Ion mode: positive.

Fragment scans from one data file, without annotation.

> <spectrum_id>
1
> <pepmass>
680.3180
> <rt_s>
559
178.050 (26)
318.134 (7)
538.208 (48)
539.211 (15)
635.260 (100)
636.264 (38)
637.266 (8)
652.287 (80)
653.290 (30)
654.293 (7)
657.242 (36)
658.245 (14)
673.216 (7)
680.318 (48)
//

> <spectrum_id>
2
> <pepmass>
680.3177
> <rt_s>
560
81.033 (49)
150.055 (20)
178.050 (100)
//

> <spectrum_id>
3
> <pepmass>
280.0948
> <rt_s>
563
64.926 (23)
144.944 (19)
219.057 (58)
220.060 (100)
238.271 (20)
280.097 (92)
//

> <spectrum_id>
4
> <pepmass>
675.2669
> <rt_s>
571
675.267 (100)
//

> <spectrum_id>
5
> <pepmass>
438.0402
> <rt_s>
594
148.052 (24)
207.981 (18)
221.960 (16)
231.981 (21)
304.073 (14)
320.014 (9)
362.024 (100)
364.002 (73)
366.018 (58)
376.002 (13)
380.036 (16)
382.013 (10)
394.014 (44)
412.023 (11)
//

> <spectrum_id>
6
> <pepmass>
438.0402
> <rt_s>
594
137.871 (21)
148.052 (23)
207.982 (39)
221.961 (28)
279.090 (52)
362.023 (100)
364.003 (81)
366.019 (62)
394.012 (36)
//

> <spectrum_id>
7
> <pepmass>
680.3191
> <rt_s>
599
81.033 (10)
178.050 (15)
221.081 (100)
//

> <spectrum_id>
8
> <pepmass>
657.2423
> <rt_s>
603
657.242 (100)
//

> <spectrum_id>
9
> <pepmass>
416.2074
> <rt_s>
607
57.054 (88)
76.038 (100)
167.141 (83)
270.740 (79)
//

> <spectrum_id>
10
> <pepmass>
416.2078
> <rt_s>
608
70.089 (96)
210.976 (91)
245.851 (91)
343.080 (100)
376.886 (92)
//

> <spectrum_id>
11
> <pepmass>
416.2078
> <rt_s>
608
71.541 (17)
102.909 (17)
145.094 (19)
170.898 (19)
173.526 (100)
173.544 (37)
225.386 (20)
244.584 (20)
//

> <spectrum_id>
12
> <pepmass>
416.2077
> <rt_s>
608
416.208 (100)
//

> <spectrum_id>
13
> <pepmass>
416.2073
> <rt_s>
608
66.645 (20)
97.713 (17)
107.336 (18)
115.941 (20)
147.688 (16)
169.283 (21)
173.538 (100)
284.799 (18)
//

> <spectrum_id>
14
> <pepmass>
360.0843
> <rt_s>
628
360.084 (100)
//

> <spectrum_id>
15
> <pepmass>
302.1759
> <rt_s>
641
302.176 (100)
//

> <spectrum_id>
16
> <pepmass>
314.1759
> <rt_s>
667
314.176 (100)
//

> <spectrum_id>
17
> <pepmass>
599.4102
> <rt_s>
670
599.410 (100)
//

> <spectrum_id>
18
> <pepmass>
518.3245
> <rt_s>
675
518.325 (100)
//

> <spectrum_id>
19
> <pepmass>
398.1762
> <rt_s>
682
398.176 (100)
//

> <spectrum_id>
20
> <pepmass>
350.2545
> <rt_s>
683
56.049 (11)
87.062 (12)
91.021 (4)
105.073 (40)
107.052 (8)
109.031 (15)
115.093 (48)
133.104 (100)
135.083 (22)
143.088 (37)
171.120 (52)
//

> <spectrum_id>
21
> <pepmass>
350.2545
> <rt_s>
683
56.049 (7)
87.062 (6)
105.073 (40)
107.052 (7)
109.031 (18)
115.093 (32)
133.104 (100)
135.083 (24)
143.088 (26)
171.120 (43)
//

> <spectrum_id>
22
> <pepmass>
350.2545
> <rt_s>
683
56.049 (8)
87.062 (6)
91.020 (4)
105.073 (41)
107.052 (7)
109.031 (12)
115.093 (26)
133.104 (100)
135.083 (21)
143.088 (29)
171.120 (36)
//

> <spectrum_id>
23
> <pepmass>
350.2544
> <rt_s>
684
56.049 (6)
87.062 (9)
91.021 (4)
105.073 (37)
107.052 (6)
109.031 (10)
115.093 (27)
133.104 (100)
135.083 (19)
143.088 (27)
156.121 (4)
171.120 (39)
//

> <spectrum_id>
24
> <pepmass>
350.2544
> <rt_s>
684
56.049 (8)
87.062 (4)
105.073 (39)
107.052 (7)
109.031 (11)
115.093 (29)
133.104 (100)
135.083 (17)
143.088 (24)
171.120 (38)
308.866 (4)
//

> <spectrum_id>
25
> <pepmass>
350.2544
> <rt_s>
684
56.049 (9)
87.062 (12)
105.073 (37)
107.052 (9)
109.031 (13)
115.093 (45)
133.104 (100)
135.083 (19)
143.088 (32)
171.120 (46)
//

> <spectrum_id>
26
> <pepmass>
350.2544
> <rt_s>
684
56.049 (10)
70.054 (5)
87.062 (9)
105.073 (40)
107.052 (5)
109.031 (14)
115.093 (53)
120.113 (4)
133.104 (100)
135.083 (25)
143.088 (34)
171.120 (50)
//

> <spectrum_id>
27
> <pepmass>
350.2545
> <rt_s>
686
56.049 (9)
87.062 (6)
105.073 (36)
107.052 (7)
109.031 (13)
115.093 (27)
133.104 (100)
135.083 (20)
143.088 (30)
171.120 (46)
//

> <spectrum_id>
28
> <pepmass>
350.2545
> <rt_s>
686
56.049 (11)
87.062 (11)
93.036 (5)
105.073 (44)
107.052 (9)
109.031 (18)
115.093 (52)
133.104 (100)
135.083 (21)
135.094 (4)
143.088 (30)
171.120 (48)
//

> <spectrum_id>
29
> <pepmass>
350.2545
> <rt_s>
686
56.049 (7)
87.062 (8)
91.021 (4)
105.073 (45)
107.052 (7)
109.031 (14)
115.093 (48)
133.104 (100)
135.083 (19)
143.088 (33)
171.120 (44)
//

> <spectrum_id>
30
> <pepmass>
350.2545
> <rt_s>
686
56.049 (8)
87.062 (6)
91.021 (5)
105.073 (43)
107.052 (6)
109.031 (13)
115.093 (26)
133.104 (100)
135.083 (16)
143.088 (26)
171.120 (38)
//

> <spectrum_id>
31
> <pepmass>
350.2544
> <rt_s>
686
56.049 (10)
87.062 (6)
105.073 (41)
107.052 (6)
109.031 (14)
115.093 (27)
133.104 (100)
135.083 (18)
143.088 (28)
171.120 (42)
//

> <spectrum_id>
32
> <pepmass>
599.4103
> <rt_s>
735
599.410 (100)
//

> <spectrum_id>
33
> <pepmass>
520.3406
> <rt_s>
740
520.341 (100)
//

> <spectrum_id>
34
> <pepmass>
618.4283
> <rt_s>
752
618.428 (100)
//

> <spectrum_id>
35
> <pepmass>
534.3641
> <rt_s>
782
534.364 (100)
//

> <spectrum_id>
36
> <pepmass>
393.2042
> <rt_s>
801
108.020 (19)
149.023 (23)
150.026 (21)
155.864 (19)
189.198 (20)
352.406 (19)
393.205 (100)
//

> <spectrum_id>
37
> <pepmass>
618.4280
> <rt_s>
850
617.420 (24)
618.428 (100)
//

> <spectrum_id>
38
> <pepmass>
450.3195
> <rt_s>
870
69.070 (7)
358.308 (31)
360.324 (100)
376.315 (9)
404.317 (12)
450.320 (44)
//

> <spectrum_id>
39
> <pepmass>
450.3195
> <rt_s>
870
59.976 (12)
67.911 (13)
69.991 (15)
358.309 (56)
360.324 (100)
450.322 (56)
//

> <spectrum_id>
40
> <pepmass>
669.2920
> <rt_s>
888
253.169 (7)
508.211 (11)
511.269 (8)
539.265 (32)
543.296 (26)
549.250 (7)
567.260 (23)
571.290 (16)
577.245 (8)
581.265 (19)
595.256 (8)
599.286 (40)
609.271 (100)
627.282 (25)
//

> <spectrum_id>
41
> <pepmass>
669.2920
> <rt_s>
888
150.969 (11)
249.888 (12)
379.435 (12)
535.235 (15)
539.265 (35)
542.299 (11)
543.296 (16)
567.262 (19)
571.294 (13)
577.246 (19)
581.268 (17)
599.286 (43)
609.271 (100)
627.288 (16)
//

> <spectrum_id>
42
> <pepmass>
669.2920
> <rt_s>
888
458.502 (22)
475.212 (37)
527.217 (28)
535.234 (100)
576.275 (35)
636.294 (64)
//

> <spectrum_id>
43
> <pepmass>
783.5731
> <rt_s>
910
86.096 (10)
124.999 (6)
184.073 (100)
185.077 (14)
//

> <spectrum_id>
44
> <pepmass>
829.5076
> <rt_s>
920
107.085 (3)
126.061 (3)
141.022 (3)
184.883 (3)
258.715 (3)
333.203 (21)
387.054 (3)
519.292 (33)
551.282 (59)
551.373 (3)
605.970 (3)
667.457 (6)
829.506 (100)
//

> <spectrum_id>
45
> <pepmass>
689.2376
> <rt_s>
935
71.071 (46)
89.060 (100)
133.086 (48)
388.235 (45)
543.136 (72)
629.169 (78)
//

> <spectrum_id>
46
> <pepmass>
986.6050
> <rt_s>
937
986.605 (100)
//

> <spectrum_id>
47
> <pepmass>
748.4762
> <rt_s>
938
103.956 (6)
121.966 (5)
144.982 (31)
146.980 (14)
162.076 (4)
609.271 (100)
610.274 (40)
611.277 (8)
631.253 (12)
632.256 (4)
//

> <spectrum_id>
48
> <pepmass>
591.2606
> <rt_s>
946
103.956 (18)
121.966 (19)
123.964 (9)
139.988 (10)
144.982 (100)
146.980 (47)
162.076 (12)
408.369 (9)
452.395 (16)
496.421 (13)
540.447 (9)
584.422 (10)
589.245 (16)
591.260 (46)
//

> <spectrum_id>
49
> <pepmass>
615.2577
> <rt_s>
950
510.202 (5)
539.241 (100)
//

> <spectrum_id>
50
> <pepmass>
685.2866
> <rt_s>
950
411.218 (8)
425.229 (11)
510.262 (24)
511.269 (33)
512.278 (100)
525.282 (12)
526.291 (27)
538.257 (16)
539.266 (26)
553.281 (30)
554.288 (37)
581.276 (25)
613.300 (9)
641.298 (9)
//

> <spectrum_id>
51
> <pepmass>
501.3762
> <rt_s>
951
173.525 (2)
305.157 (1)
338.221 (1)
501.376 (100)
//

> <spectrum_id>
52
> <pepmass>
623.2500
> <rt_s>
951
461.197 (35)
463.213 (16)
489.193 (100)
503.207 (34)
505.223 (18)
521.217 (26)
523.232 (11)
531.213 (96)
545.219 (16)
549.214 (55)
563.257 (53)
573.213 (40)
581.240 (26)
591.227 (52)
//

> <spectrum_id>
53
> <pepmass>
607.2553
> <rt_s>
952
489.224 (8)
491.206 (9)
501.229 (8)
503.244 (25)
519.236 (21)
529.223 (8)
531.241 (8)
534.232 (8)
547.235 (100)
548.242 (51)
557.221 (7)
575.229 (26)
579.262 (12)
607.256 (63)
//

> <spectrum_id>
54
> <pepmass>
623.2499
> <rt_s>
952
461.198 (38)
463.212 (14)
489.193 (72)
503.209 (35)
505.225 (19)
521.218 (23)
531.212 (87)
545.216 (19)
549.215 (40)
561.177 (12)
563.261 (100)
573.214 (56)
581.240 (25)
591.226 (69)
//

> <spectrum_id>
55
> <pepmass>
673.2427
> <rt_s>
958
79.104 (28)
89.060 (100)
133.086 (57)
146.967 (30)
//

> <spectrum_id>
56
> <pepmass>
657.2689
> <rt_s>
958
73.027 (2)
73.032 (2)
82.026 (1)
342.951 (1)
397.707 (1)
515.476 (1)
553.220 (4)
657.267 (100)
//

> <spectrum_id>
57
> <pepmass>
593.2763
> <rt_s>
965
103.956 (4)
105.954 (2)
121.966 (2)
123.964 (1)
139.988 (1)
144.982 (17)
146.980 (8)
162.076 (1)
181.122 (1)
431.352 (1)
434.282 (2)
435.288 (1)
591.261 (1)
593.276 (100)
//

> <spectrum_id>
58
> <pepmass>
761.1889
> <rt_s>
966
184.073 (4)
533.254 (69)
593.275 (100)
//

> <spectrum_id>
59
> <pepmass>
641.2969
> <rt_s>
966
424.224 (8)
425.198 (4)
439.214 (5)
440.221 (9)
496.247 (5)
497.222 (7)
511.270 (12)
512.278 (6)
538.255 (6)
540.274 (5)
555.297 (23)
597.308 (8)
598.279 (26)
599.287 (100)
//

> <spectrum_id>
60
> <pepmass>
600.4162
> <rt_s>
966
103.956 (5)
144.982 (23)
146.980 (11)
593.277 (100)
594.280 (39)
595.283 (8)
600.416 (17)
//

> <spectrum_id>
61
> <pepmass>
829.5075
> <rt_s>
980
185.042 (6)
243.084 (7)
335.257 (6)
465.210 (22)
505.241 (10)
519.293 (100)
533.272 (6)
551.282 (8)
591.314 (15)
701.423 (14)
703.402 (34)
743.433 (83)
783.464 (60)
829.504 (12)
//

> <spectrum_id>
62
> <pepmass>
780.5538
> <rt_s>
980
780.554 (100)
//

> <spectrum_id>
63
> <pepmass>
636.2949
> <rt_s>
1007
420.231 (22)
452.220 (6)
460.226 (9)
475.213 (49)
476.220 (12)
477.228 (26)
492.251 (9)
502.237 (17)
503.244 (62)
521.219 (13)
535.234 (8)
549.286 (100)
576.273 (7)
577.281 (43)
//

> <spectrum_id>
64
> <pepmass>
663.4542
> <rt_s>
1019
383.141 (13)
439.204 (47)
495.266 (100)
551.329 (14)
//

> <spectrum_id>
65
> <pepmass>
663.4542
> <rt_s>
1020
383.142 (12)
439.202 (45)
495.265 (100)
551.328 (13)
//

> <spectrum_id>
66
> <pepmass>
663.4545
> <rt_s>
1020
383.141 (13)
439.204 (48)
495.266 (100)
551.329 (12)
//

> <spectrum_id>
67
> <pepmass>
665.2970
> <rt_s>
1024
440.208 (41)
441.209 (34)
495.268 (22)
496.270 (71)
497.273 (100)
552.332 (13)
553.334 (21)
559.271 (61)
577.282 (87)
587.264 (11)
605.277 (34)
619.289 (18)
637.303 (70)
665.305 (25)
//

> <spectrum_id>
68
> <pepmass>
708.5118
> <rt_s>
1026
439.204 (24)
495.265 (100)
551.328 (45)
607.395 (10)
//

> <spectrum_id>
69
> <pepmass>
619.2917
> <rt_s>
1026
457.203 (5)
458.207 (12)
459.216 (12)
518.230 (7)
531.241 (8)
559.270 (100)
560.274 (9)
587.264 (5)
591.267 (9)
619.290 (75)
//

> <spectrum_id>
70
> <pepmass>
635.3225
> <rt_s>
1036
460.224 (5)
461.234 (7)
533.257 (6)
561.286 (93)
562.291 (4)
563.302 (22)
589.281 (5)
607.296 (8)
635.323 (100)
//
